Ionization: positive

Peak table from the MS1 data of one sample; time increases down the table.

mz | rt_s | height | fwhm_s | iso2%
374.305 | 848 | 8.1e1 | 3 | -
443.327 | 849 | 3.6e1 | 3 | -
333.147 | 849 | 4.1e1 | 4 | -
235.161 | 849 | 2.0e1 | 4 | -
465.254 | 849 | 1.6e1 | 6 | -
492.461 | 850 | 2.1e1 | 3 | -
165.986 | 851 | 2.1e1 | 11 | -
566.560 | 851 | 2.0e1 | 8 | -
154.966 | 851 | 1.9e1 | 5 | -
137.964 | 851 | 1.8e1 | 15 | -
443.339 | 852 | 2.9e1 | 3 | -
186.976 | 852 | 4.5e1 | 7 | -
355.275 | 852 | 2.2e1 | 4 | -
143.960 | 853 | 7.5e1 | 23 | -
182.963 | 854 | 7.7e1 | 21 | -
113.962 | 854 | 1.8e1 | 9 | -
112.516 | 854 | 3.6e1 | 17 | -
140.994 | 855 | 4.7e1 | 3 | -
142.990 | 855 | 2.2e1 | 5 | -
454.435 | 855 | 2.0e1 | 3 | -
243.886 | 855 | 4.9e1 | 7 | -
115.965 | 856 | 3.9e1 | 31 | -
531.379 | 856 | 3.7e1 | 10 | -
506.464 | 856 | 2.3e1 | 8 | -
110.015 | 856 | 2.0e1 | 13 | -
355.283 | 857 | 3.2e1 | 6 | -
443.326 | 857 | 2.9e1 | 4 | -
101.507 | 857 | 2.0e1 | 9 | -
413.317 | 857 | 1.8e1 | 4 | -
464.424 | 857 | 1.9e1 | 5 | -
100.011 | 858 | 2.2e1 | 16 | -
599.407 | 858 | 2.0e1 | 7 | -
618.587 | 858 | 1.7e1 | 5 | -
633.408 | 858 | 2.9e1 | 3 | -
245.886 | 858 | 2.6e1 | 4 | -
263.234 | 858 | 1.7e1 | 4 | -
487.353 | 859 | 4.3e1 | 4 | -
617.421 | 859 | 2.0e1 | 5 | -
112.519 | 859 | 4.0e1 | 9 | -
466.440 | 859 | 3.5e1 | 7 | -
311.261 | 859 | 1.9e1 | 4 | -
576.544 | 859 | 1.8e1 | 8 | -
538.529 | 860 | 2.5e1 | 7 | -
568.592 | 860 | 1.7e1 | 3 | -
115.963 | 860 | 2.8e1 | 8 | -
142.991 | 860 | 2.1e1 | 4 | -
417.239 | 860 | 1.7e1 | 4 | -
182.962 | 861 | 7.4e1 | 5 | -
492.456 | 861 | 2.2e1 | 5 | -
580.575 | 861 | 2.0e1 | 3 | -
452.413 | 862 | 2.7e1 | 2 | -
602.568 | 862 | 1.7e1 | 3 | -
444.339 | 862 | 2.3e1 | 4 | -
110.019 | 863 | 2.2e1 | 12 | -
592.583 | 863 | 1.9e1 | 3 | -
144.981 | 863 | 1.9e1 | 8 | -
158.968 | 863 | 2.1e1 | 5 | -
399.301 | 865 | 4.8e1 | 5 | -
145.955 | 865 | 3.8e1 | 30 | -
490.444 | 865 | 1.9e1 | 3 | -
101.071 | 865 | 3.8e1 | 23 | -
496.472 | 866 | 1.9e1 | 9 | -
140.996 | 866 | 6.1e1 | 24 | -
399.309 | 866 | 6.0e1 | 8 | -
534.510 | 866 | 1.8e1 | 5 | -
355.283 | 867 | 4.7e1 | 7 | -
154.966 | 867 | 2.2e1 | 5 | -
115.964 | 868 | 2.9e1 | 4 | -
101.506 | 868 | 1.7e1 | 14 | -
480.450 | 868 | 2.3e1 | 5 | -
367.188 | 869 | 5.9e1 | 5 | -
326.166 | 869 | 1.8e1 | 3 | -
137.966 | 869 | 1.7e1 | 9 | -
112.517 | 870 | 3.7e1 | 17 | -
369.188 | 870 | 3.4e1 | 5 | -
468.449 | 870 | 2.6e1 | 10 | -
138.972 | 870 | 2.5e1 | 5 | -
592.576 | 870 | 2.2e1 | 6 | -
604.581 | 871 | 2.1e1 | 8 | -
646.615 | 871 | 1.8e1 | 3 | -
560.525 | 871 | 1.8e1 | 6 | -
113.964 | 871 | 2.0e1 | 5 | -
506.467 | 872 | 3.2e1 | 12 | -
524.508 | 872 | 2.6e1 | 5 | -
566.559 | 872 | 2.6e1 | 4 | -
618.590 | 872 | 2.3e1 | 4 | -
546.494 | 872 | 2.0e1 | 3 | -
498.488 | 872 | 1.6e1 | 6 | -
536.516 | 872 | 3.1e1 | 6 | -
494.477 | 872 | 2.5e1 | 5 | -
245.883 | 872 | 2.4e1 | 3 | -
608.603 | 873 | 2.8e1 | 7 | -
138.974 | 873 | 2.5e1 | 3 | -
562.525 | 873 | 2.8e1 | 13 | -
115.964 | 873 | 2.6e1 | 8 | -
100.011 | 873 | 2.1e1 | 20 | -
496.481 | 874 | 3.1e1 | 9 | -
578.562 | 874 | 3.0e1 | 12 | -
504.456 | 874 | 2.2e1 | 9 | -
532.482 | 874 | 2.0e1 | 7 | -
584.465 | 874 | 1.6e1 | 5 | -
243.887 | 874 | 5.2e1 | 13 | -
538.531 | 874 | 2.6e1 | 7 | -
638.653 | 874 | 1.9e1 | 4 | -
143.962 | 875 | 7.2e1 | 4 | -
594.589 | 875 | 2.8e1 | 4 | -
622.624 | 875 | 2.3e1 | 5 | -
564.550 | 875 | 3.1e1 | 11 | -
540.202 | 875 | 3.0e1 | 3 | -
510.504 | 875 | 2.7e1 | 7 | -
443.327 | 875 | 2.1e1 | 7 | -
454.431 | 875 | 2.0e1 | 5 | -
508.489 | 876 | 3.6e1 | 6 | -
608.611 | 876 | 2.6e1 | 6 | -
142.989 | 876 | 2.2e1 | 4 | -
521.493 | 876 | 2.0e1 | 7 | -
607.595 | 876 | 2.0e1 | 3 | -
548.521 | 876 | 1.8e1 | 6 | -
650.650 | 876 | 1.6e1 | 5 | -
522.492 | 876 | 3.1e1 | 4 | -
492.458 | 876 | 2.8e1 | 8 | -
588.541 | 876 | 2.3e1 | 16 | -
470.468 | 876 | 2.2e1 | 6 | -
482.465 | 877 | 3.8e1 | 9 | -
284.915 | 877 | 2.7e1 | 8 | -
492.449 | 878 | 3.1e1 | 5 | -
576.542 | 878 | 2.4e1 | 7 | -
537.188 | 878 | 2.2e1 | 8 | -
507.254 | 878 | 2.0e1 | 3 | -
551.531 | 878 | 1.6e1 | 4 | -
374.303 | 878 | 1.6e1 | 3 | -
165.987 | 879 | 2.8e1 | 16 | -
399.303 | 879 | 2.2e1 | 4 | -
138.974 | 879 | 1.9e1 | 7 | -
566.562 | 879 | 2.9e1 | 5 | -
780.265 | 880 | 4.2e1 | 4 | -
494.472 | 880 | 4.2e1 | 8 | -
594.596 | 880 | 3.0e1 | 5 | -
112.515 | 880 | 2.8e1 | 5 | -
523.516 | 880 | 2.2e1 | 5 | -
110.019 | 880 | 1.9e1 | 13 | -
270.097 | 880 | 7.1e1 | 7 | -
182.964 | 880 | 7.0e1 | 5 | -
388.137 | 880 | 4.9e1 | 4 | -
145.957 | 880 | 3.3e1 | 9 | -
540.542 | 880 | 3.0e1 | 8 | -
646.629 | 880 | 2.5e1 | 9 | -
367.624 | 881 | 5.6e1 | 4 | -
243.886 | 881 | 4.7e1 | 6 | -
550.527 | 881 | 3.3e1 | 5 | -
101.069 | 881 | 3.3e1 | 6 | -
562.524 | 881 | 2.3e1 | 3 | -
580.581 | 881 | 3.3e1 | 8 | -
518.465 | 881 | 2.6e1 | 2 | -
520.490 | 882 | 3.8e1 | 9 | -
354.334 | 882 | 3.2e1 | 6 | -
594.583 | 882 | 3.0e1 | 4 | -
490.432 | 882 | 2.4e1 | 9 | -
624.630 | 882 | 1.8e1 | 4 | -
519.470 | 882 | 1.7e1 | 4 | -
468.442 | 883 | 3.5e1 | 4 | -
578.196 | 883 | 3.3e1 | 5 | -
620.610 | 883 | 3.0e1 | 9 | -
142.993 | 883 | 2.7e1 | 12 | -
115.966 | 883 | 2.6e1 | 4 | -
526.527 | 883 | 2.5e1 | 5 | -
144.979 | 883 | 2.0e1 | 5 | -
966.555 | 883 | 1.8e1 | 6 | -
456.450 | 883 | 1.8e1 | 10 | -
537.506 | 883 | 1.7e1 | 4 | -
534.510 | 883 | 3.4e1 | 4 | -
577.546 | 883 | 1.8e1 | 5 | -
302.974 | 883 | 1.6e1 | 5 | -
165.990 | 884 | 2.6e1 | 8 | -
540.192 | 884 | 3.9e1 | 8 | -
536.511 | 884 | 3.4e1 | 8 | -
542.186 | 884 | 2.1e1 | 6 | -
558.501 | 884 | 2.0e1 | 10 | -
508.478 | 885 | 4.5e1 | 10 | -
498.503 | 885 | 2.9e1 | 5 | -
478.427 | 885 | 2.4e1 | 7 | -
270.594 | 885 | 3.3e1 | 5 | -
142.989 | 885 | 2.5e1 | 5 | -
590.556 | 886 | 3.3e1 | 3 | -
616.583 | 886 | 3.1e1 | 6 | -
648.650 | 886 | 2.5e1 | 8 | -
633.614 | 886 | 1.9e1 | 5 | -
647.611 | 886 | 1.8e1 | 7 | -
143.960 | 886 | 7.0e1 | 12 | -
534.500 | 886 | 4.5e1 | 5 | -
145.958 | 886 | 2.9e1 | 5 | -
607.180 | 886 | 2.3e1 | 13 | -
521.482 | 886 | 2.2e1 | 4 | -
552.546 | 887 | 4.6e1 | 19 | -
115.962 | 887 | 2.4e1 | 3 | -
452.419 | 887 | 1.8e1 | 5 | -
476.425 | 887 | 1.7e1 | 6 | -
966.527 | 887 | 1.7e1 | 6 | -
483.266 | 887 | 4.6e1 | 8 | -
987.525 | 887 | 3.7e1 | 8 | -
